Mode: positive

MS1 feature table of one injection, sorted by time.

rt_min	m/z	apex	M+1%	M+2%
4.16	531.758	4.1e4	-	-
4.16	538.044	4.1e4	-	-
4.16	926.812	3.7e4	-	-
4.16	740.453	3.6e4	-	-
4.16	528.610	3.5e4	-	-
4.16	745.457	3.1e4	-	-
4.16	925.068	2.8e4	-	-
4.16	620.716	7.4e4	73	-
4.16	627.566	7.3e4	-	-
4.16	752.667	7.2e4	-	-
4.16	753.866	7.0e4	-	-
4.16	620.063	6.7e4	62	-
4.16	625.211	6.5e4	60	-
4.16	744.657	6.0e4	58	-
4.16	745.849	5.4e4	-	-
4.16	623.389	5.3e4	-	-
4.16	634.888	5.1e4	108	-
4.16	754.653	4.6e4	-	-
4.16	936.327	4.5e4	-	-
4.16	538.612	4.5e4	-	-
4.16	754.858	4.3e4	-	-
4.16	537.189	4.1e4	-	-
4.16	937.817	3.7e4	-	-
4.16	629.053	3.7e4	-	-
4.16	752.467	3.5e4	-	-
4.16	538.762	3.3e4	-	-
4.16	626.361	3.2e4	-	-
4.16	627.863	3.1e4	-	-
4.16	628.863	2.3e4	-	-
4.17	549.773	7.1e4	-	-
4.17	761.474	6.9e4	-	-
4.17	762.468	6.5e4	-	-
4.17	635.722	6.4e4	47	-
4.17	634.727	6.3e4	-	-
4.17	550.625	5.4e4	-	-
4.17	544.191	5.0e4	-	-
4.17	753.463	4.9e4	65	-
4.17	762.266	4.7e4	-	-
4.17	754.060	4.7e4	-	-
4.17	543.627	4.6e4	-	-
4.17	543.481	4.5e4	-	-
4.17	753.072	4.3e4	-	-
4.17	544.336	4.3e4	-	-
4.17	936.579	4.3e4	-	-
4.17	543.770	4.2e4	-	-
4.17	762.868	4.1e4	-	-
4.17	556.622	3.9e4	-	-
4.17	550.338	3.9e4	-	-
4.17	638.893	3.7e4	-	-
4.17	544.758	3.6e4	-	-
4.17	937.567	3.5e4	-	-
4.17	763.259	3.5e4	-	-
4.17	948.828	3.4e4	-	-
4.17	541.049	3.4e4	-	-
4.17	636.367	2.9e4	-	-
4.17	761.273	2.9e4	-	-
4.17	546.775	2.8e4	-	-
4.17	551.331	2.7e4	-	-
4.17	544.612	2.5e4	-	-
4.17	771.273	6.9e4	-	-
4.17	761.677	6.8e4	-	-
4.17	762.670	6.6e4	-	-
4.17	556.911	6.2e4	-	-
4.17	770.483	6.1e4	-	-
4.17	549.917	5.7e4	-	-
4.17	637.395	5.7e4	110	-
4.17	550.481	5.3e4	-	-
4.17	642.076	5.1e4	-	-
4.17	761.878	5.1e4	-	-
4.17	642.728	5.0e4	74	-
4.17	639.559	4.9e4	-	-
4.17	958.592	4.8e4	-	-
4.17	947.589	4.6e4	-	-
4.17	640.218	4.5e4	-	-
4.17	553.773	4.5e4	-	-
4.17	556.347	4.4e4	-	-
4.17	555.927	4.4e4	-	-
4.17	947.333	4.3e4	-	-
4.17	770.681	4.2e4	-	-
4.17	958.342	4.2e4	-	-
4.17	550.767	4.1e4	-	-
4.17	557.057	3.9e4	-	-
4.17	772.465	3.9e4	-	-
4.17	763.462	3.6e4	-	-
4.17	633.719	3.6e4	79	-
4.17	771.670	3.6e4	-	-
4.17	641.223	3.4e4	-	-
4.17	948.575	3.2e4	-	-
4.17	555.496	3.2e4	-	-
4.17	959.577	2.9e4	-	-
4.17	959.825	2.6e4	-	-
4.17	770.881	2.3e4	-	-
4.17	555.354	2.2e4	-	-
4.18	562.351	7.6e4	-	-
4.18	652.906	7.1e4	153	-
4.18	563.061	6.8e4	-	-
4.18	556.777	6.7e4	-	-
4.18	653.902	6.6e4	90	-
4.18	653.405	6.6e4	100	-
4.18	652.083	5.9e4	112	-
4.18	644.738	5.6e4	-	-
4.18	771.475	5.6e4	-	-
4.18	780.277	5.5e4	-	-
4.18	556.206	5.5e4	-	-
4.18	556.062	5.4e4	-	-
4.18	770.284	5.3e4	-	-
4.18	563.205	5.3e4	-	-
4.18	562.635	5.2e4	-	-
4.18	780.079	5.2e4	-	-
4.18	646.399	5.2e4	187	-
4.18	779.084	4.9e4	-	-
4.18	652.741	4.9e4	-	-
4.18	562.780	4.9e4	-	-
4.18	562.917	4.6e4	-	-
4.18	649.582	4.4e4	-	-
4.18	557.619	4.3e4	-	-
4.18	643.724	4.3e4	-	-
4.18	642.892	4.1e4	90	-
4.18	563.625	4.0e4	-	-
4.18	561.934	4.0e4	-	-
4.18	649.729	3.9e4	110	-
4.18	559.929	3.9e4	-	-
4.18	560.059	3.9e4	-	-
4.18	560.623	3.7e4	-	-
4.18	656.906	3.6e4	77	-
4.18	645.406	3.6e4	-	-
4.18	969.599	3.5e4	-	-
4.18	562.210	3.5e4	-	-
4.18	969.344	3.4e4	-	-
4.18	779.877	3.2e4	-	-
4.18	560.774	3.1e4	-	-
4.18	649.231	2.8e4	-	-
4.18	551.046	2.8e4	-	-
4.18	559.624	2.7e4	-	-
4.18	562.081	2.6e4	-	-
4.18	651.232	2.5e4	-	-
4.18	564.054	2.3e4	-	-
4.18	659.747	7.4e4	-	-
4.18	568.932	7.2e4	-	-
4.18	661.238	7.1e4	-	-
4.18	562.497	6.7e4	-	-
4.18	569.491	6.6e4	-	-
4.18	569.634	5.9e4	-	-
4.18	567.935	5.2e4	-	-
4.18	563.771	5.0e4	-	-
4.18	568.083	4.6e4	-	-
4.18	576.483	4.6e4	-	-
4.18	569.782	4.6e4	-	-
4.18	788.092	4.2e4	-	-
4.18	572.638	4.2e4	-	-
4.18	571.785	4.0e4	-	-
4.18	572.784	4.0e4	-	-
4.18	787.889	3.9e4	-	-
4.18	570.202	3.8e4	-	-
4.18	567.781	3.8e4	-	-
4.18	571.933	3.7e4	-	-
4.18	563.916	3.6e4	-	-
4.18	664.251	3.5e4	-	-
4.18	568.229	3.5e4	-	-
4.18	980.601	3.4e4	77	-
4.18	569.916	3.2e4	-	-
4.18	566.202	3.2e4	-	-
4.18	559.776	3.2e4	-	-
4.18	788.689	3.0e4	-	-
4.18	659.411	2.8e4	-	-
4.18	789.283	2.7e4	-	-
4.18	578.484	2.7e4	-	-
4.18	970.584	2.7e4	-	-
4.18	981.845	2.6e4	-	-
4.18	662.067	2.5e4	-	-
4.18	655.731	2.4e4	-	-
4.18	657.087	2.3e4	-	-
4.18	980.856	2.3e4	-	-
4.18	648.394	2.3e4	-	-
4.18	579.331	2.1e4	-	-
4.19	667.091	7.0e4	61	27
4.19	569.352	6.7e4	-	-
4.19	660.238	6.6e4	157	-
4.19	668.741	5.9e4	31	-
4.19	582.070	5.3e4	-	-
4.19	666.922	5.3e4	105	-
4.19	574.793	5.0e4	-	-
4.19	659.916	4.7e4	-	-
4.19	788.881	4.7e4	-	-
4.19	575.923	4.5e4	-	-
4.19	568.500	4.4e4	-	-
4.19	578.784	4.4e4	-	-
4.19	797.885	4.3e4	-	-
4.19	576.630	4.2e4	-	-
4.19	575.215	4.1e4	-	-
4.19	578.923	4.1e4	-	-
4.19	796.895	3.9e4	-	-
4.19	580.654	3.8e4	-	-
4.19	796.697	3.4e4	-	-
4.19	656.733	3.3e4	84	-
4.19	580.797	3.3e4	-	-
4.19	575.353	3.3e4	-	-
4.19	788.294	3.0e4	-	-
4.19	797.097	2.9e4	-	-
4.19	672.240	2.8e4	-	-
